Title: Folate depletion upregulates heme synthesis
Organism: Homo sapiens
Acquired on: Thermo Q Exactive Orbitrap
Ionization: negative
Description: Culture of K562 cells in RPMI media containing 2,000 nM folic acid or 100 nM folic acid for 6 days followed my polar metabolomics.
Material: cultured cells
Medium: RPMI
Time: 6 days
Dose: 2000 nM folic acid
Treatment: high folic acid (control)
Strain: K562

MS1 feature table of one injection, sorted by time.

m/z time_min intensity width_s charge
83.014 3.97 1.0e5 24 -
473.069 3.97 9.6e4 14 1
135.945 3.97 8.2e4 26 -
348.057 4.00 4.3e5 35 1
287.052 4.00 3.7e5 13 -
188.020 4.00 3.5e5 22 -
420.078 4.00 2.2e5 24 1
116.035 4.00 1.4e5 28 -
402.068 4.00 1.2e5 30 -
399.068 4.00 1.1e5 18 -
290.088 4.00 1.0e5 25 -
197.009 4.00 9.0e4 15 -
93.034 4.00 8.5e4 11 -
100.040 4.04 7.6e5 28 -
115.003 4.04 3.5e5 17 -
133.051 4.04 3.4e5 24 -
261.061 4.04 2.8e5 23 -
307.067 4.04 2.7e5 43 1
429.079 4.04 1.9e5 23 -
129.008 4.04 1.6e5 17 -
103.040 4.04 1.4e5 26 -
161.028 4.04 1.2e5 28 -
127.008 4.04 1.2e5 11 -
139.999 4.04 1.0e5 13 -
265.056 4.04 9.3e4 29 -
463.082 4.04 8.3e4 15 -
155.083 4.08 3.0e5 17 -
200.056 4.08 2.4e5 37 -
177.040 4.08 2.2e5 26 -
113.036 4.08 1.7e5 19 -
263.041 4.08 1.7e5 20 -
100.004 4.08 1.2e5 41 -
364.089 4.08 1.0e5 29 -
287.004 4.08 1.0e5 18 -
135.971 4.08 8.4e4 32 -
130.998 4.11 6.8e5 7 -
110.036 4.11 4.2e5 11 -
155.046 4.11 2.8e5 52 -
331.031 4.11 2.7e5 23 1
216.023 4.11 1.3e5 22 -
239.020 4.11 1.0e5 12 -
267.014 4.11 9.7e4 11 -
239.140 4.11 8.2e4 32 -
330.047 4.15 4.0e5 38 -
368.110 4.15 2.1e5 25 -
97.041 4.15 9.1e4 11 -
196.998 4.15 8.2e4 24 -
272.041 4.19 3.0e5 46 1
213.051 4.19 2.9e5 39 -
159.041 4.19 2.7e5 15 -
240.012 4.19 8.7e4 20 -
231.051 4.22 7.0e5 25 -
180.030 4.22 5.4e5 30 -
147.030 4.22 4.7e5 19 -
134.061 4.22 4.6e5 28 -
172.958 4.22 4.1e5 9 -
298.057 4.22 3.7e5 28 -
219.014 4.22 3.2e5 22 -
241.035 4.22 2.4e5 13 -
164.035 4.22 1.1e5 28 -
74.991 4.22 1.1e5 11 -
297.025 4.22 9.1e4 13 -
163.014 4.26 1.7e5 17 -
139.015 4.26 1.4e5 19 -
102.999 4.26 1.3e5 17 -
166.014 4.26 1.0e5 13 -
273.073 4.26 9.9e4 18 -
201.088 4.26 8.4e4 11 -
321.063 4.29 1.6e5 22 -
276.072 4.29 1.5e5 30 -
251.077 4.29 1.4e5 29 -
103.007 4.29 1.4e5 13 -
195.041 4.29 9.0e4 22 -
136.040 4.29 8.3e4 32 -
227.039 4.29 8.3e4 19 -
355.031 4.33 4.2e5 12 -
75.011 4.33 4.2e5 15 -
241.035 4.33 4.2e5 5 -
142.996 4.33 3.4e5 19 -
443.047 4.33 3.2e5 9 -
415.052 4.33 3.0e5 6 -
228.015 4.33 2.8e5 5 -
303.036 4.33 2.8e5 5 -
413.036 4.33 2.4e5 10 -
359.073 4.33 1.5e5 12 -
197.057 4.33 1.5e5 52 -
383.062 4.33 1.1e5 3 -
313.057 4.33 1.0e5 7 -
299.041 4.33 9.9e4 4 -
353.050 4.33 9.2e4 5 -
399.057 4.33 8.6e4 8 -
353.099 4.35 1.1e5 32 -
370.078 4.35 9.7e4 24 -
75.026 4.37 1.4e5 13 -
862.586 4.37 1.2e5 17 1
351.057 4.38 2.1e5 31 -
350.109 4.40 6.5e5 7 1
77.013 4.40 6.0e5 17 -
159.030 4.40 6.0e5 13 -
232.046 4.40 4.8e5 23 1
74.001 4.40 4.7e5 6 1
75.011 4.40 4.3e5 9 -
439.099 4.40 3.4e5 16 1
105.008 4.40 2.6e5 19 -
189.034 4.40 2.2e5 17 -
75.012 4.40 1.7e5 11 -
329.062 4.40 1.6e5 32 -
323.062 4.40 1.3e5 18 -
263.004 4.40 1.2e5 6 -
75.014 4.40 9.8e4 19 -
347.073 4.40 9.5e4 7 -
146.908 4.40 8.8e4 9 -
340.031 4.40 8.2e4 13 -
251.041 4.42 2.1e5 19 -
206.067 4.44 6.6e5 24 -
192.051 4.44 6.6e5 11 -
271.057 4.44 5.7e5 11 1
240.085 4.44 2.6e5 8 -
437.214 4.44 1.9e5 7 1
115.999 4.44 1.6e5 11 -
214.072 4.44 1.6e5 24 -
257.030 4.44 1.3e5 14 -
322.114 4.44 1.1e5 6 -
225.051 4.44 1.1e5 10 -
191.020 4.44 1.1e5 19 -
201.004 4.44 1.1e5 9 -
262.056 4.44 9.9e4 24 -
361.089 4.44 8.6e4 13 -
296.041 4.44 8.1e4 24 -
269.030 4.46 5.7e5 12 1
352.125 4.46 2.7e5 8 -
354.046 4.46 1.9e5 10 -
303.083 4.46 1.2e5 11 -
243.014 4.46 1.2e5 21 -
321.082 4.46 8.7e4 23 -
132.012 4.47 5.7e5 11 -
217.035 4.47 3.6e5 22 -
253.046 4.47 3.5e5 17 -
146.082 4.47 3.0e5 11 -
171.030 4.47 1.7e5 19 -
322.077 4.47 1.6e5 13 -
396.057 4.47 1.6e5 13 1
234.008 4.47 1.4e5 10 -
74.997 4.47 1.2e5 9 -
305.062 4.47 1.2e5 11 -
212.028 4.47 1.1e5 35 -
338.052 4.47 9.5e4 9 -
364.125 4.47 9.4e4 9 -
369.057 4.47 9.3e4 19 -
464.084 4.47 8.8e4 9 -
357.075 4.49 4.7e5 9 1
319.048 4.49 2.3e5 6 -
343.078 4.49 9.9e4 25 -
348.074 4.49 8.1e4 9 -
99.009 4.51 8.3e5 17 -
90.028 4.51 6.6e5 11 -
265.002 4.51 6.2e5 5 -
373.104 4.51 5.9e5 14 1
230.030 4.51 4.9e5 10 1
216.070 4.51 4.8e5 17 -
307.112 4.51 4.2e5 17 1
73.996 4.51 4.1e5 11 -
363.074 4.51 4.0e5 9 1
359.114 4.51 3.0e5 10 -
127.023 4.51 2.6e5 11 -
177.040 4.51 2.6e5 13 -
260.041 4.51 2.6e5 7 -
363.038 4.51 2.3e5 7 -
342.045 4.51 2.1e5 9 -
476.073 4.51 2.0e5 5 -
88.040 4.51 2.0e5 34 -
387.057 4.51 1.8e5 16 -
169.062 4.51 1.7e5 30 -
163.051 4.51 1.6e5 19 -
427.133 4.51 1.5e5 8 -
281.041 4.51 1.5e5 14 -
356.079 4.51 1.5e5 9 -
332.043 4.51 1.4e5 6 -
267.062 4.51 1.4e5 19 -
291.053 4.51 1.4e5 11 -
256.236 4.51 1.4e5 50 -
218.067 4.51 1.3e5 11 -
294.073 4.51 1.3e5 10 -
139.051 4.51 1.1e5 11 -
231.014 4.51 1.1e5 6 -
431.103 4.51 1.0e5 11 -
361.059 4.51 1.0e5 11 -
320.992 4.51 9.8e4 5 -
440.141 4.51 9.5e4 9 -
266.030 4.51 9.5e4 11 -
411.067 4.51 9.1e4 7 -
306.083 4.51 8.9e4 9 -
386.073 4.51 8.8e4 15 -
342.598 4.51 8.5e4 6 -
288.041 4.53 4.5e5 9 -
332.062 4.53 4.2e5 46 1
318.083 4.53 3.1e5 75 -
288.053 4.53 1.6e5 10 -
424.036 4.53 1.5e5 10 -
443.095 4.53 9.3e4 17 -
110.976 4.55 6.7e5 11 -
101.024 4.55 6.6e5 32 -
168.030 4.55 5.6e5 17 -
477.069 4.55 5.3e5 6 1
304.067 4.55 5.1e5 19 1
76.970 4.55 3.9e5 84 -
149.045 4.55 3.7e5 13 -
393.046 4.55 3.6e5 18 -
215.535 4.55 2.9e5 26 -
358.041 4.55 2.7e5 14 1
242.067 4.55 2.4e5 17 -
357.046 4.55 2.4e5 8 -
326.050 4.55 2.2e5 12 -
350.073 4.55 2.0e5 21 -
263.040 4.55 1.8e5 19 -
183.041 4.55 1.8e5 63 -
317.051 4.55 1.7e5 16 -
228.126 4.55 1.7e5 14 -
344.062 4.55 1.6e5 25 -
133.051 4.55 1.5e5 19 -
166.051 4.55 1.4e5 19 -
345.094 4.55 1.4e5 13 -
329.032 4.55 1.4e5 10 -
229.083 4.55 1.3e5 18 -
685.204 4.55 1.3e5 26 1
254.998 4.55 1.2e5 11 -
315.036 4.55 1.2e5 25 -
441.115 4.55 1.1e5 23 -
189.029 4.55 1.1e5 19 -
446.094 4.55 1.1e5 6 -
389.084 4.55 1.1e5 14 -
355.078 4.55 9.7e4 6 -
312.035 4.55 9.4e4 21 -
292.067 4.55 8.7e4 29 -
341.062 4.55 8.4e4 14 -
347.043 4.55 8.2e4 9 -
243.026 4.55 8.2e4 11 -
430.060 4.56 4.3e5 10 1
432.078 4.58 6.9e5 36 -
208.023 4.58 6.7e5 19 -
144.030 4.58 6.1e5 17 -
199.072 4.58 5.4e5 19 -
115.070 4.58 4.3e5 15 -
112.004 4.58 4.0e5 17 -
374.073 4.58 3.7e5 19 -
194.530 4.58 3.7e5 22 -
307.031 4.58 3.1e5 14 1
73.029 4.58 2.7e5 22 -
70.029 4.58 2.7e5 9 -
186.026 4.58 2.6e5 17 -
285.025 4.58 1.8e5 11 -
186.021 4.58 1.7e5 15 -
270.023 4.58 1.5e5 19 -
392.084 4.58 1.5e5 22 -
127.027 4.58 1.4e5 15 -
303.053 4.58 1.4e5 11 -
342.096 4.58 1.3e5 14 -
408.078 4.58 9.9e4 9 -
135.945 4.58 9.8e4 9 -
465.050 4.58 9.7e4 9 -
223.024 4.58 9.3e4 6 -
205.035 4.62 3.8e5 50 -
127.999 4.62 2.3e5 15 -
101.061 4.62 1.7e5 78 -
199.170 4.62 1.7e5 132 -
373.089 4.62 1.5e5 11 -
198.004 4.62 1.3e5 19 -
397.129 4.62 1.2e5 13 -
327.016 4.62 1.2e5 11 -
82.030 4.62 1.0e5 15 -
114.019 4.65 8.4e5 26 -
174.041 4.65 7.2e5 24 -
406.080 4.65 4.9e5 15 1
313.068 4.65 4.3e5 22 -
356.062 4.65 4.3e5 15 1
186.107 4.65 4.0e5 9 -
186.055 4.65 3.6e5 13 -
430.099 4.65 3.4e5 27 -
406.039 4.65 2.9e5 18 -
303.036 4.65 2.3e5 24 1
459.087 4.65 2.1e5 11 -
70.030 4.65 2.1e5 9 -
491.085 4.65 1.9e5 12 1
178.012 4.65 1.9e5 15 -
433.082 4.65 1.7e5 25 -
175.996 4.65 1.6e5 17 -
294.179 4.65 1.5e5 85 -
183.030 4.65 1.3e5 24 -
84.009 4.65 1.1e5 26 -
341.080 4.65 1.1e5 19 -
209.057 4.65 1.1e5 30 -
301.068 4.65 1.1e5 84 -
444.078 4.65 1.0e5 15 -
330.083 4.65 1.0e5 68 -
123.056 4.65 9.8e4 15 -
302.088 4.65 9.5e4 19 -
238.035 4.65 8.9e4 6 -
427.061 4.65 8.7e4 11 -
411.045 4.67 1.7e5 15 -
241.083 4.69 4.9e5 19 1
88.004 4.69 3.3e5 19 -
85.029 4.69 3.2e5 22 -
154.015 4.69 3.0e5 39 -
413.082 4.69 2.4e5 21 1
604.101 4.69 2.1e5 10 1
186.068 4.69 2.0e5 13 -
324.084 4.69 1.9e5 36 -
227.201 4.69 1.9e5 39 -
405.083 4.69 1.8e5 9 -
340.067 4.69 1.7e5 16 -
227.067 4.69 1.6e5 29 -
161.009 4.69 1.5e5 24 -
291.072 4.69 1.5e5 17 -
193.061 4.69 1.4e5 22 -
269.078 4.69 1.2e5 25 -
154.062 4.69 1.2e5 17 -
272.077 4.69 1.2e5 24 -
124.040 4.69 1.0e5 56 -
281.248 4.69 9.5e4 27 -
124.038 4.69 9.5e4 13 -
151.051 4.72 3.1e5 17 -
185.972 4.72 2.8e5 19 -
153.030 4.72 2.4e5 45 -
423.066 4.72 2.0e5 12 1
121.041 4.72 1.8e5 19 -
214.025 4.72 1.7e5 15 -
401.083 4.72 1.6e5 12 1
254.030 4.72 1.5e5 22 -
261.025 4.72 1.3e5 59 -
149.035 4.72 1.2e5 13 -
219.051 4.72 1.1e5 52 -
278.023 4.72 9.4e4 17 -
239.140 4.72 8.9e4 64 -
357.094 4.72 8.4e4 6 -
383.073 4.72 8.3e4 17 -
138.020 4.76 5.4e5 19 -
176.056 4.76 3.1e5 26 -
378.085 4.76 2.6e5 10 1
98.001 4.76 2.5e5 19 -
203.019 4.76 2.0e5 28 -
235.121 4.76 1.7e5 67 -
314.088 4.76 1.7e5 15 -
362.073 4.76 1.6e5 17 -
227.019 4.76 1.5e5 33 -
96.977 4.76 1.5e5 80 -
409.050 4.76 1.5e5 15 -
349.078 4.76 1.5e5 15 -
127.040 4.76 1.4e5 22 -
205.159 4.76 1.3e5 86 -
320.062 4.76 1.2e5 24 -
434.094 4.76 1.0e5 12 -
171.103 4.76 1.0e5 97 -
310.057 4.76 1.0e5 17 -
164.078 4.76 9.9e4 11 -
210.052 4.76 9.5e4 15 -
261.042 4.80 6.4e5 10 1
429.079 4.80 5.1e5 17 1
110.025 4.80 3.9e5 22 -
275.021 4.80 3.9e5 6 -
185.057 4.80 2.9e5 35 -
119.035 4.80 2.8e5 32 -
105.019 4.80 2.3e5 43 -
163.025 4.80 2.0e5 17 -
190.072 4.80 2.0e5 28 -
268.046 4.80 1.7e5 22 -
458.122 4.80 1.4e5 12 1
111.020 4.80 1.4e5 17 -
260.046 4.80 1.4e5 5 -
196.062 4.80 1.3e5 15 -
83.014 4.80 1.2e5 11 -
846.592 4.80 1.2e5 37 -
127.023 4.80 8.6e4 11 -
415.063 4.82 1.3e5 13 -
147.045 4.83 6.8e5 15 1
109.041 4.83 3.9e5 15 -
170.092 4.83 3.5e5 15 -
113.024 4.83 2.6e5 32 -
257.041 4.83 2.1e5 32 -
388.052 4.83 1.5e5 12 -
337.041 4.83 1.5e5 23 -
411.066 4.83 1.2e5 25 -
327.083 4.83 1.2e5 30 -
173.095 4.83 1.1e5 13 -
492.100 4.83 1.1e5 7 -
194.046 4.83 1.0e5 26 -
179.056 4.83 9.9e4 63 -
520.094 4.83 9.9e4 13 1
285.109 4.83 8.7e4 11 -
374.036 4.83 8.6e4 9 -
220.046 4.87 7.6e5 24 1
229.046 4.87 3.7e5 25 -
230.067 4.87 3.7e5 25 -
305.051 4.87 3.3e5 37 1
277.056 4.87 2.4e5 50 -
95.980 4.87 2.4e5 78 -
273.072 4.87 2.0e5 25 -
249.025 4.87 1.4e5 18 -
174.012 4.87 1.3e5 19 -
135.020 4.87 1.3e5 15 -
227.031 4.87 1.2e5 17 -
